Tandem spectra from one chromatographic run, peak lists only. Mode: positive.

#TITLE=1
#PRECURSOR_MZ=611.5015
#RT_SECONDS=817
m/z       abundance
-------------------
105.065   3
144.937   3
176.148   3
177.127   3
200.120   4
211.205   4
223.133   4
263.161   8
298.250   4
330.253   4
343.216   3
356.221   3
364.265   3
369.281   3
374.232   5
396.656   4
402.167   3
403.244   3
471.369   3
486.287   5
511.396   3
568.910   3
588.863   3
594.452   4
608.476   4
608.560   3
608.912   10
609.066   4
609.415   6
609.485   45
611.502   100
//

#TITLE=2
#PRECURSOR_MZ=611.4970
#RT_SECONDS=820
m/z       abundance
-------------------
157.126   5
165.088   3
183.114   3
204.156   3
223.126   2
241.190   3
254.222   3
263.161   11
309.275   3
318.284   3
330.254   9
339.198   3
356.219   5
370.239   4
388.247   3
396.262   3
398.259   3
433.232   2
439.397   3
498.315   2
511.403   4
532.277   4
567.506   4
575.611   3
589.390   3
591.302   3
594.451   3
608.536   3
608.729   10
608.907   5
609.395   6
609.489   40
609.747   5
611.499   100
//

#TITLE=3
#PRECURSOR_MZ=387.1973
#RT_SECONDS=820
m/z       abundance
-------------------
124.072   7
133.093   9
147.021   7
149.036   6
214.044   9
241.102   6
245.938   6
265.093   5
306.273   6
327.217   5
340.924   6
341.104   6
341.191   11
384.294   5
385.165   6
385.254   40
385.315   10
387.197   100
//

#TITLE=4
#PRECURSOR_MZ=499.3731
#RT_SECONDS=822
m/z       abundance
-------------------
97.102    4
131.084   4
133.021   36
134.026   5
167.050   5
175.106   5
187.026   5
221.135   6
233.172   4
244.261   25
245.252   5
260.235   5
260.967   5
261.160   4
272.254   6
272.293   22
273.298   5
278.298   7
296.060   4
380.237   6
382.850   4
392.027   7
393.702   4
399.231   5
411.322   20
412.320   3
414.894   4
416.213   4
452.323   8
456.994   3
457.272   9
496.563   3
497.258   4
497.351   6
497.502   36
499.374   100
//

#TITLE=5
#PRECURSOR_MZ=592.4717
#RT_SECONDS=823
m/z       abundance
-------------------
174.089   5
179.180   4
186.095   4
188.104   5
189.102   3
202.121   6
204.018   3
217.148   5
248.112   3
266.285   3
296.126   3
308.127   4
334.235   6
348.254   5
353.257   3
366.260   6
511.327   3
532.420   3
548.402   7
563.424   3
576.442   78
577.445   40
578.452   8
589.348   4
589.512   3
590.355   3
590.468   25
592.471   100
//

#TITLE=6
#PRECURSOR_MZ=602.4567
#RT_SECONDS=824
m/z       abundance
-------------------
88.048    2
292.128   2
293.107   2
293.141   9
307.119   4
308.126   5
320.125   4
321.137   11
322.142   18
323.158   5
334.141   4
336.164   3
348.167   2
376.195   4
390.228   3
404.224   3
446.272   4
461.298   3
462.286   3
474.290   4
475.306   5
503.351   4
516.344   4
517.347   3
530.366   4
531.377   4
544.378   3
545.368   2
564.442   2
572.413   4
573.423   5
586.422   2
599.292   3
599.534   2
600.441   3
602.455   100
//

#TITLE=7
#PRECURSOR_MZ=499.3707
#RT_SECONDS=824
m/z       abundance
-------------------
87.045    15
118.090   6
119.007   4
133.023   35
145.083   5
153.155   4
155.017   5
180.090   4
218.116   5
244.262   19
247.257   4
254.246   4
254.281   4
263.235   4
265.259   4
271.966   6
272.288   11
272.812   3
273.297   6
274.299   4
294.949   4
306.214   3
310.323   4
324.974   3
327.131   3
329.152   5
356.269   4
371.112   4
458.343   4
464.534   4
475.410   4
496.320   4
497.294   4
497.458   5
497.511   19
499.375   100
//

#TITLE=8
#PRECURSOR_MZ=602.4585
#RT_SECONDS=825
m/z       abundance
-------------------
162.068   2
200.124   2
278.115   2
293.138   9
294.148   2
306.147   2
307.116   2
308.131   4
309.134   3
321.136   15
322.140   14
323.144   5
334.145   3
335.144   4
335.181   2
348.161   4
362.165   2
376.190   2
404.206   3
447.274   2
461.285   3
474.301   3
475.311   2
503.332   3
516.346   7
530.367   5
544.384   2
545.392   3
572.414   3
574.488   3
587.435   10
599.480   2
600.429   2
600.524   2
600.907   2
602.457   100
//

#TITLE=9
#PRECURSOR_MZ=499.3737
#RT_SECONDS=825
m/z       abundance
-------------------
87.046    4
104.990   7
133.023   58
162.904   4
195.098   6
210.108   4
218.107   4
226.253   5
242.839   4
244.188   4
244.262   26
245.274   5
254.247   4
272.295   39
273.301   5
282.278   3
283.283   5
319.029   6
329.142   3
369.110   5
411.322   7
412.306   7
457.278   6
479.271   4
479.384   4
483.393   4
494.980   4
496.428   6
496.490   4
496.572   8
496.858   8
497.216   4
497.290   7
497.509   17
497.574   5
499.376   100
//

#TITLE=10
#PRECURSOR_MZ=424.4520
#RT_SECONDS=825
m/z       abundance
-------------------
165.098   2
167.057   2
172.169   9
186.186   2
193.023   2
200.198   5
206.078   3
214.217   4
215.149   2
223.118   2
229.237   3
231.139   2
294.211   2
302.823   2
303.832   3
328.803   3
340.325   3
343.027   5
380.986   1
383.778   2
409.292   2
424.454   100
//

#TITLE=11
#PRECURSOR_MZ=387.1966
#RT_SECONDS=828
m/z       abundance
-------------------
173.116   5
190.019   3
218.027   2
221.084   5
230.108   5
233.013   4
269.209   3
275.035   4
283.147   2
284.125   4
301.056   4
307.250   4
340.345   4
341.193   4
348.987   4
356.785   3
356.936   3
382.048   5
385.187   6
385.219   5
385.254   23
385.291   13
387.198   100
//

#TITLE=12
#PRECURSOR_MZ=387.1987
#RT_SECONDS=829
m/z       abundance
-------------------
163.146   6
205.183   4
216.901   4
237.110   2
254.871   2
273.156   5
283.152   3
327.222   4
338.342   3
339.053   7
339.353   6
341.190   6
341.207   8
342.185   2
342.770   4
352.269   3
385.102   3
385.194   4
385.256   42
387.198   100
//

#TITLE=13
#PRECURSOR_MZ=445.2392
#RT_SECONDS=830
m/z       abundance
-------------------
139.074   4
153.126   4
163.081   3
163.140   3
166.093   3
180.066   4
183.063   2
191.105   2
203.096   3
210.889   4
274.855   2
276.043   2
290.105   3
306.231   5
307.295   3
334.945   2
335.177   3
340.792   2
346.277   2
357.247   3
363.179   4
382.328   3
399.234   7
400.254   2
407.115   2
410.789   3
443.239   5
443.329   12
445.240   100
//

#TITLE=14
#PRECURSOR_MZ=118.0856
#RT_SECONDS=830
m/z       abundance
-------------------
116.968   19
117.037   3
117.959   12
117.976   18
118.086   100
118.118   12
//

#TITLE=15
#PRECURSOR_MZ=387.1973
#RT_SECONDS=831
m/z       abundance
-------------------
115.966   11
124.098   9
148.119   7
158.958   4
178.979   4
218.920   6
242.189   6
317.053   8
341.191   20
342.200   6
344.958   8
361.817   4
379.424   3
381.960   5
383.126   4
385.185   9
385.254   88
387.198   100
//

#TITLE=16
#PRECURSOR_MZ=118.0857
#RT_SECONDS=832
m/z       abundance
-------------------
116.074   10
118.085   100
//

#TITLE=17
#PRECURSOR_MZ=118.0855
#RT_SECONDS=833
m/z       abundance
-------------------
116.974   11
117.063   13
117.961   9
117.979   12
118.086   100
118.124   6
//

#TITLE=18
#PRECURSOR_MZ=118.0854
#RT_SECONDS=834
m/z       abundance
-------------------
94.946    4
118.085   100
//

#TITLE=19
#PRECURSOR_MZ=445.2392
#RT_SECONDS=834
m/z       abundance
-------------------
83.087    3
102.122   5
109.100   3
111.118   9
123.079   8
139.078   10
151.148   7
157.014   4
157.121   4
157.983   4
160.078   5
179.075   4
198.105   4
233.109   2
238.120   3
250.178   4
289.287   4
313.323   5
328.067   4
349.344   5
369.207   6
382.982   3
399.230   3
400.130   6
406.475   8
407.072   4
417.364   3
418.280   7
428.254   3
428.365   3
442.323   3
443.217   3
443.251   6
443.334   12
443.397   4
445.237   100
//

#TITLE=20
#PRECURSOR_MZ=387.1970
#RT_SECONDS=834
m/z       abundance
-------------------
177.093   3
178.153   5
216.931   7
220.205   3
270.839   4
272.112   7
280.928   4
301.078   4
322.322   4
339.358   6
341.189   4
341.973   4
342.186   5
384.699   6
385.256   30
387.198   100
//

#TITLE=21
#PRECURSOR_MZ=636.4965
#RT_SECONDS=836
m/z       abundance
-------------------
111.079   4
149.095   8
151.072   6
197.125   4
235.110   4
296.164   5
307.279   4
308.122   6
309.145   5
310.142   6
322.141   8
323.148   5
325.173   4
334.175   4
336.161   7
337.272   8
364.191   4
382.209   7
420.251   4
428.036   4
432.387   5
457.384   4
508.361   4
562.450   4
568.066   4
569.089   5
575.427   6
587.462   4
591.456   6
618.474   5
633.379   5
633.418   7
633.498   37
634.445   58
634.482   41
636.500   100
//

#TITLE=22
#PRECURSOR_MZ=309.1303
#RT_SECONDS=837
m/z       abundance
-------------------
80.948    7
152.124   5
236.138   6
249.168   5
279.236   6
293.158   4
307.189   13
307.263   3
309.130   100
//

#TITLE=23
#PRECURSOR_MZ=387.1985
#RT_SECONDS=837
m/z       abundance
-------------------
90.976    6
165.125   5
193.152   5
238.181   9
269.249   5
283.145   5
305.989   5
316.116   7
341.202   8
342.195   3
343.156   6
371.079   5
374.800   2
385.254   50
387.197   100
//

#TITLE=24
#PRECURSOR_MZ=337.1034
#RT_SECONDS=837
m/z       abundance
-------------------
82.943    9
144.000   9
189.004   8
193.074   9
209.080   8
230.021   6
230.173   7
235.172   6
239.028   5
250.836   10
255.923   8
272.197   9
286.973   6
311.135   8
311.985   8
312.069   5
325.739   12
335.153   19
335.214   14
337.103   100
//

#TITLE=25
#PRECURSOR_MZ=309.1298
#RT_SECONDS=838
m/z       abundance
-------------------
196.911   5
216.124   7
264.241   8
268.301   7
270.271   6
307.182   6
309.129   100
//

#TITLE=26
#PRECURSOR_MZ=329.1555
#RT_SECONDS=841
m/z       abundance
-------------------
90.974    6
136.117   6
158.960   6
161.020   5
200.098   8
201.078   6
219.909   3
230.890   13
245.882   11
258.034   9
260.954   4
261.082   7
262.899   7
263.889   22
272.102   5
282.278   8
282.821   4
283.154   12
285.906   7
327.148   7
327.239   6
329.156   100
//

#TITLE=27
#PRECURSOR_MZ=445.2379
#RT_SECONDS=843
m/z       abundance
-------------------
107.970   3
137.057   4
139.066   5
162.134   6
169.156   5
216.131   4
237.934   3
247.200   4
258.216   2
305.002   3
306.911   6
313.045   4
319.225   2
327.162   3
339.088   6
341.190   7
388.026   4
399.200   5
399.237   13
400.239   5
404.969   5
425.275   6
427.354   2
442.300   3
443.070   4
443.277   6
443.338   10
445.240   100
//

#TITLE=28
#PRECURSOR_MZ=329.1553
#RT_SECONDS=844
m/z       abundance
-------------------
90.978    5
116.974   8
137.054   6
144.085   9
149.057   6
158.965   6
217.874   9
235.903   17
240.876   6
247.239   5
263.885   6
279.741   3
280.905   3
281.906   5
287.311   6
293.207   6
304.319   4
309.289   4
311.220   4
327.111   5
327.223   5
327.377   8
329.151   100
//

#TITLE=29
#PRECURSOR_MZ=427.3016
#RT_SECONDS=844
m/z       abundance
-------------------
90.976    4
99.114    3
109.105   9
133.095   4
136.049   5
137.903   5
145.100   4
149.088   3
163.113   5
165.091   12
174.146   4
175.078   7
177.092   7
179.108   5
184.884   3
185.057   4
190.905   3
223.103   3
227.055   4
233.148   4
234.189   3
248.830   4
265.252   3
336.257   4
381.248   4
385.194   3
385.378   3
393.296   4
412.358   2
412.377   3
425.212   8
425.256   4
425.285   4
425.462   4
427.300   100
//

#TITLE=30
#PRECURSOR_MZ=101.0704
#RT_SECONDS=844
m/z       abundance
-------------------
100.510   16
101.070   100
101.108   3
//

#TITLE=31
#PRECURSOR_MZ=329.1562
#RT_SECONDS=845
m/z       abundance
-------------------
158.962   11
159.971   6
162.994   6
165.112   5
177.001   7
204.869   3
209.055   4
233.186   4
234.880   6
235.897   8
237.141   6
237.891   4
239.876   4
253.903   3
258.887   4
263.887   13
280.911   7
281.901   7
282.900   8
283.153   10
285.910   12
304.917   5
327.105   6
327.159   6
327.206   12
327.247   8
329.155   100
//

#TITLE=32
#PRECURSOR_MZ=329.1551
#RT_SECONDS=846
m/z       abundance
-------------------
91.979    12
115.963   7
117.958   8
125.095   10
230.889   11
232.888   11
233.070   11
235.893   13
236.900   9
240.871   9
241.903   7
245.883   10
246.878   8
262.904   14
263.890   28
281.886   8
282.267   8
283.162   18
283.876   9
286.899   12
288.910   8
327.211   7
327.338   5
329.159   100
//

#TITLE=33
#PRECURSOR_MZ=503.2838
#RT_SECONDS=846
m/z       abundance
-------------------
156.998   3
195.970   4
246.233   3
261.182   5
284.297   3
293.814   4
336.212   4
346.781   2
352.218   5
371.163   4
372.260   3
411.166   7
433.234   5
437.215   3
452.207   4
457.268   20
458.290   3
461.033   5
464.011   3
465.690   4
477.941   3
500.301   5
500.358   6
500.488   19
501.014   3
501.242   3
501.330   10
501.396   2
503.281   100
//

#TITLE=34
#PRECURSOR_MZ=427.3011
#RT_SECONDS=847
m/z       abundance
-------------------
90.975    9
151.154   8
157.096   5
163.074   7
165.023   3
205.120   7
213.123   6
215.142   5
217.103   6
233.129   6
258.887   5
276.120   5
295.092   4
304.236   3
305.168   6
346.339   4
354.367   5
357.002   6
357.191   3
360.187   5
364.304   5
372.979   6
379.179   9
381.209   3
382.325   4
383.279   7
385.384   4
407.278   3
422.978   4
425.203   10
425.242   4
425.282   5
425.303   6
425.343   6
425.446   6
427.300   100
//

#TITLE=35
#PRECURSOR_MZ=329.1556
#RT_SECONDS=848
m/z       abundance
-------------------
97.103    10
118.966   8
119.085   11
159.966   7
162.915   13
183.024   9
190.899   11
238.908   9
259.130   5
263.885   18
265.104   7
267.892   8
270.977   7
280.922   11
281.892   11
283.153   12
285.908   9
305.000   15
323.989   17
324.289   8
329.154   100
//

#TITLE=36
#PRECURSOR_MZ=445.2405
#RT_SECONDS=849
m/z       abundance
-------------------
80.950    6
135.975   5
137.052   4
139.068   4
159.998   3
176.978   6
184.883   4
197.080   4
216.919   3
235.170   7
238.896   6
271.107   3
271.191   4
284.967   5
299.147   4
300.124   4
307.326   4
312.986   5
337.160   5
341.197   8
357.166   4
371.244   4
374.204   6
381.008   5
386.249   3
399.227   4
399.322   4
409.113   4
429.359   4
430.762   4
442.451   3
443.059   3
443.232   9
443.286   8
443.332   29
445.242   100
//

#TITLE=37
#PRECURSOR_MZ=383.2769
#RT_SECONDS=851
m/z       abundance
-------------------
87.043    9
138.141   10
171.013   11
216.919   21
320.277   11
321.190   9
337.273   8
338.341   15
339.328   5
340.862   9
351.204   6
353.253   7
355.171   7
365.214   7
381.130   7
381.189   10
383.276   100
//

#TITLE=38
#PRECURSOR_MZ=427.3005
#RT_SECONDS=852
m/z       abundance
-------------------
90.976    9
111.115   4
131.004   7
135.010   7
158.961   3
161.095   6
164.897   4
165.090   13
172.088   6
175.077   5
177.090   4
177.126   6
189.087   4
201.133   5
204.185   4
220.153   9
226.954   3
232.036   5
248.194   4
258.896   3
272.215   5
285.127   6
289.138   4
315.116   3
327.225   4
377.264   3
382.229   3
382.268   3
384.012   3
387.262   3
413.103   3
424.746   5
425.184   4
425.284   17
425.343   4
427.300   100
//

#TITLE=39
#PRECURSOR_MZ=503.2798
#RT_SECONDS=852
m/z       abundance
-------------------
82.945    5
158.970   5
176.108   6
177.123   4
226.213   5
228.155   4
249.144   4
252.865   5
256.261   4
257.138   5
265.269   4
284.299   5
286.878   5
325.177   6
350.921   5
353.221   5
358.931   5
388.848   4
412.266   4
432.131   4
444.396   5
457.274   12
457.398   4
462.976   5
462.996   5
485.791   4
499.422   5
500.392   5
500.987   11
501.259   8
501.313   14
501.342   11
501.385   12
501.443   12
501.491   10
503.280   100
//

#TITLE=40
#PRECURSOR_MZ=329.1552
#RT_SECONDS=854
m/z       abundance
-------------------
82.947    7
90.979    8
120.963   4
134.999   10
158.960   4
190.906   5
205.879   6
212.877   5
213.126   6
213.872   4
224.121   3
231.878   5
235.890   11
253.902   4
258.891   4
263.867   4
263.896   4
283.091   5
283.148   5
285.897   5
304.919   4
313.226   4
323.985   3
326.658   4
327.116   3
327.193   8
327.220   9
327.248   5
329.156   100
//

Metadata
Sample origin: Mus musculus
Mass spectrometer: maXis
Preparation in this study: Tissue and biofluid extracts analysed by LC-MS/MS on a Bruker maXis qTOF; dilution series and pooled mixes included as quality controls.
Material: feces
Study: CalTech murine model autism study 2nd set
